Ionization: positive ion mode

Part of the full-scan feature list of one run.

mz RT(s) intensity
835.493 247 8.6e4
679.600 247 8.5e4
845.000 247 8.2e4
664.187 247 7.8e4
554.672 247 7.8e4
848.023 247 7.8e4
663.988 247 7.6e4
562.182 247 7.3e4
844.271 247 7.2e4
683.997 247 7.2e4
850.006 247 7.0e4
146.093 247 6.8e4
835.745 247 6.4e4
799.813 247 5.7e4
622.131 247 5.4e4
683.398 247 5.2e4
668.609 248 1.4e5
859.280 248 1.4e5
943.566 248 1.3e5
680.812 248 1.3e5
859.533 248 1.3e5
860.264 248 1.3e5
672.212 248 1.2e5
850.756 248 1.2e5
570.352 248 1.1e5
564.846 248 1.1e5
665.405 248 1.1e5
685.202 248 1.1e5
845.249 248 1.1e5
674.211 248 9.6e4
683.012 248 9.4e4
557.343 248 8.9e4
665.206 248 8.9e4
681.795 248 8.7e4
680.598 248 8.2e4
672.795 248 8.1e4
554.508 248 7.7e4
688.090 248 7.2e4
677.399 248 1.4e5
846.505 248 1.3e5
